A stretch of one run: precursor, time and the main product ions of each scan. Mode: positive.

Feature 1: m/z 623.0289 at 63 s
1. m/z=157.9104, height=32
2. m/z=183.2330, height=31
3. m/z=234.1050, height=29
4. m/z=284.8325, height=28
5. m/z=413.9728, height=28
6. m/z=477.9904, height=30
7. m/z=513.6954, height=29
8. m/z=540.0027, height=100
9. m/z=558.0264, height=47
10. m/z=623.0300, height=88

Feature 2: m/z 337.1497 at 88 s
1. m/z=120.0804, height=100
2. m/z=127.0855, height=11
3. m/z=138.0246, height=13
4. m/z=146.0579, height=9
5. m/z=149.0583, height=10
6. m/z=164.0639, height=9
7. m/z=175.0894, height=9
8. m/z=177.1010, height=35
9. m/z=222.9366, height=10
10. m/z=278.2055, height=10

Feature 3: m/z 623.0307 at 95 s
1. m/z=136.0745, height=25
2. m/z=185.0888, height=29
3. m/z=189.0745, height=23
4. m/z=305.0697, height=35
5. m/z=325.0692, height=25
6. m/z=344.1457, height=24
7. m/z=540.0018, height=75
8. m/z=558.0140, height=43
9. m/z=572.0578, height=23
10. m/z=623.0342, height=100

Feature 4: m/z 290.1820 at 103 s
1. m/z=110.0727, height=15
2. m/z=120.0796, height=32
3. m/z=129.1008, height=23
4. m/z=136.0606, height=15
5. m/z=150.1014, height=16
6. m/z=161.0585, height=100
7. m/z=162.0639, height=17
8. m/z=185.9879, height=17
9. m/z=245.0731, height=15
10. m/z=270.2761, height=16

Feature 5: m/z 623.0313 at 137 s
1. m/z=215.7651, height=24
2. m/z=274.1058, height=26
3. m/z=289.1151, height=25
4. m/z=331.2298, height=25
5. m/z=416.0372, height=28
6. m/z=429.1743, height=25
7. m/z=459.6510, height=26
8. m/z=477.9788, height=24
9. m/z=540.0026, height=40
10. m/z=623.0292, height=100

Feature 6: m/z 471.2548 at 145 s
1. m/z=110.0688, height=9
2. m/z=129.0652, height=13
3. m/z=129.0992, height=10
4. m/z=152.0545, height=8
5. m/z=155.0797, height=8
6. m/z=186.0850, height=38
7. m/z=186.1216, height=10
8. m/z=187.0872, height=13
9. m/z=215.1378, height=100
10. m/z=216.1425, height=13

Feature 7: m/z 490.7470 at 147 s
1. m/z=147.1111, height=24
2. m/z=188.1000, height=23
3. m/z=201.1145, height=23
4. m/z=230.1106, height=100
5. m/z=231.0599, height=19
6. m/z=231.1124, height=21
7. m/z=243.1309, height=18
8. m/z=263.1406, height=21
9. m/z=359.1543, height=25
10. m/z=412.1672, height=20

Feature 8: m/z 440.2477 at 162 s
1. m/z=127.0607, height=35
2. m/z=129.1028, height=51
3. m/z=136.0770, height=94
4. m/z=141.1008, height=100
5. m/z=169.0966, height=62
6. m/z=171.1136, height=39
7. m/z=173.0897, height=41
8. m/z=215.1377, height=89
9. m/z=267.1017, height=35
10. m/z=356.2078, height=36

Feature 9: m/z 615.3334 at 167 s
1. m/z=129.1045, height=32
2. m/z=199.1073, height=39
3. m/z=216.0995, height=27
4. m/z=227.1025, height=84
5. m/z=306.1259, height=34
6. m/z=385.1677, height=46
7. m/z=403.1814, height=100
8. m/z=404.1826, height=38
9. m/z=455.1749, height=29
10. m/z=613.2137, height=30

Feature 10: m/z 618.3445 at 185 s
1. m/z=120.0810, height=89
2. m/z=166.0863, height=69
3. m/z=171.1113, height=68
4. m/z=185.1629, height=100
5. m/z=213.1581, height=88
6. m/z=215.1355, height=70
7. m/z=229.1191, height=52
8. m/z=235.1170, height=95
9. m/z=240.1353, height=71
10. m/z=437.2494, height=58

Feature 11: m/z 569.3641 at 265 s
1. m/z=120.0802, height=14
2. m/z=155.1005, height=23
3. m/z=201.1238, height=15
4. m/z=229.1176, height=25
5. m/z=229.1535, height=100
6. m/z=242.1483, height=27
7. m/z=440.3171, height=23
8. m/z=454.3050, height=12
9. m/z=456.3208, height=17
10. m/z=470.2556, height=21

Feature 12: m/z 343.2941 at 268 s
1. m/z=149.1336, height=16
2. m/z=156.0302, height=16
3. m/z=213.1572, height=15
4. m/z=223.1534, height=15
5. m/z=240.2299, height=100
6. m/z=241.2356, height=41
7. m/z=246.1009, height=18
8. m/z=250.1305, height=15
9. m/z=251.1533, height=14
10. m/z=333.1141, height=18

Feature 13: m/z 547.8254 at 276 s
1. m/z=111.0738, height=20
2. m/z=124.0803, height=20
3. m/z=133.0854, height=100
4. m/z=146.0926, height=66
5. m/z=166.0858, height=20
6. m/z=168.1045, height=21
7. m/z=177.1115, height=36
8. m/z=199.1241, height=38
9. m/z=221.1387, height=29
10. m/z=229.1516, height=46

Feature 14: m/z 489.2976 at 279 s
1. m/z=120.0811, height=65
2. m/z=132.0815, height=40
3. m/z=170.0578, height=51
4. m/z=251.1567, height=45
5. m/z=308.1993, height=43
6. m/z=321.2106, height=41
7. m/z=353.2325, height=43
8. m/z=414.2673, height=45
9. m/z=470.2849, height=46
10. m/z=489.3016, height=100

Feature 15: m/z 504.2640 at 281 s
1. m/z=102.0797, height=11
2. m/z=124.0842, height=11
3. m/z=155.1008, height=13
4. m/z=157.0973, height=10
5. m/z=211.1076, height=14
6. m/z=361.2687, height=12
7. m/z=429.6943, height=11
8. m/z=445.2598, height=10
9. m/z=488.2840, height=17
10. m/z=504.2624, height=100

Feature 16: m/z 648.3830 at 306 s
1. m/z=229.1530, height=100
2. m/z=230.1617, height=21
3. m/z=287.1689, height=14
4. m/z=304.1958, height=14
5. m/z=342.2644, height=16
6. m/z=365.1061, height=15
7. m/z=428.2410, height=25
8. m/z=430.2549, height=14
9. m/z=578.2797, height=14
10. m/z=598.3645, height=14

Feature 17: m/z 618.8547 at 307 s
1. m/z=133.0816, height=43
2. m/z=165.1658, height=34
3. m/z=259.1226, height=35
4. m/z=365.2779, height=100
5. m/z=366.2809, height=55
6. m/z=393.3275, height=35
7. m/z=437.6669, height=40
8. m/z=496.8690, height=35
9. m/z=524.1099, height=34
10. m/z=581.1608, height=36

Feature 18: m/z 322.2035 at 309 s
1. m/z=110.0734, height=13
2. m/z=123.1151, height=10
3. m/z=126.0949, height=13
4. m/z=140.0371, height=100
5. m/z=140.0555, height=17
6. m/z=141.0356, height=10
7. m/z=144.0916, height=12
8. m/z=155.0808, height=12
9. m/z=163.0321, height=13
10. m/z=172.1170, height=11

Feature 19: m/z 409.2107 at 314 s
1. m/z=122.0593, height=7
2. m/z=144.0449, height=6
3. m/z=164.1062, height=8
4. m/z=172.0389, height=100
5. m/z=173.0450, height=7
6. m/z=174.0426, height=7
7. m/z=190.0491, height=81
8. m/z=191.0511, height=17
9. m/z=335.1372, height=16
10. m/z=336.1360, height=5

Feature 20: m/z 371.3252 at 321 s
1. m/z=110.0726, height=8
2. m/z=163.0244, height=7
3. m/z=171.0624, height=7
4. m/z=211.1977, height=12
5. m/z=219.0010, height=8
6. m/z=228.1369, height=9
7. m/z=232.1505, height=8
8. m/z=254.1581, height=7
9. m/z=268.2625, height=100
10. m/z=269.2670, height=41

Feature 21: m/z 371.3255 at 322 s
1. m/z=62.0165, height=7
2. m/z=90.9915, height=7
3. m/z=118.0838, height=8
4. m/z=125.1347, height=7
5. m/z=211.2076, height=19
6. m/z=256.9674, height=8
7. m/z=265.1224, height=6
8. m/z=268.2621, height=100
9. m/z=269.2666, height=19
10. m/z=270.2693, height=11

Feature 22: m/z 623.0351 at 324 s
1. m/z=138.0529, height=30
2. m/z=173.0154, height=29
3. m/z=335.0726, height=32
4. m/z=337.1040, height=39
5. m/z=339.2888, height=49
6. m/z=361.2708, height=54
7. m/z=361.3144, height=31
8. m/z=415.9597, height=29
9. m/z=475.2021, height=29
10. m/z=623.0352, height=100

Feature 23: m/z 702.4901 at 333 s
1. m/z=173.1405, height=4
2. m/z=184.0735, height=41
3. m/z=210.2245, height=4
4. m/z=264.9041, height=4
5. m/z=267.9800, height=4
6. m/z=288.2886, height=100
7. m/z=289.2916, height=18
8. m/z=301.1212, height=4
9. m/z=361.2040, height=4
10. m/z=440.2152, height=4

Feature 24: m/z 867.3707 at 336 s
1. m/z=217.0696, height=2
2. m/z=259.1576, height=2
3. m/z=313.2689, height=3
4. m/z=436.2829, height=2
5. m/z=437.1961, height=3
6. m/z=453.1653, height=100
7. m/z=453.7373, height=2
8. m/z=454.1687, height=27
9. m/z=454.2921, height=4
10. m/z=455.1663, height=10

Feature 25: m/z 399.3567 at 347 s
1. m/z=119.0837, height=16
2. m/z=120.0808, height=18
3. m/z=138.0970, height=17
4. m/z=184.0719, height=18
5. m/z=239.2361, height=31
6. m/z=296.2568, height=21
7. m/z=296.2919, height=100
8. m/z=297.2952, height=42
9. m/z=302.2606, height=17
10. m/z=303.2775, height=20

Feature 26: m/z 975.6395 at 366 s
1. m/z=184.0771, height=20
2. m/z=313.2714, height=45
3. m/z=452.3093, height=19
4. m/z=454.2941, height=46
5. m/z=496.3368, height=95
6. m/z=518.3229, height=25
7. m/z=520.3382, height=100
8. m/z=522.3552, height=45
9. m/z=523.3607, height=25
10. m/z=542.3208, height=25

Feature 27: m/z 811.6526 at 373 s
1. m/z=104.1107, height=10
2. m/z=184.0719, height=74
3. m/z=185.0737, height=6
4. m/z=478.3227, height=6
5. m/z=496.3383, height=100
6. m/z=497.3414, height=28
7. m/z=498.3512, height=9
8. m/z=518.3237, height=8
9. m/z=522.3484, height=6
10. m/z=544.3217, height=6

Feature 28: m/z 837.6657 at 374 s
1. m/z=184.0728, height=23
2. m/z=408.9848, height=8
3. m/z=459.2545, height=14
4. m/z=480.3091, height=10
5. m/z=496.3397, height=11
6. m/z=518.2103, height=8
7. m/z=518.3202, height=10
8. m/z=522.3527, height=100
9. m/z=523.3541, height=37
10. m/z=544.3328, height=7

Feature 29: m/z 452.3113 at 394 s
1. m/z=109.1010, height=16
2. m/z=171.1141, height=16
3. m/z=173.0254, height=16
4. m/z=173.1352, height=16
5. m/z=177.0569, height=15
6. m/z=187.1497, height=16
7. m/z=242.2845, height=15
8. m/z=280.2965, height=100
9. m/z=281.3045, height=42
10. m/z=298.3130, height=15

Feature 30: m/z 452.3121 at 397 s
1. m/z=98.9865, height=12
2. m/z=155.0093, height=14
3. m/z=156.0129, height=7
4. m/z=280.2986, height=100
5. m/z=281.3017, height=23
6. m/z=282.3052, height=7
7. m/z=298.3103, height=19
8. m/z=299.3112, height=8
9. m/z=339.2805, height=9
10. m/z=378.2808, height=10

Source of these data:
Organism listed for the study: Pseudomonas aeruginosa group
Acquired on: maXis
Sample: health: cystic fibrosis; material: sputum (uncultured)
Project: WinCF pH Experiments
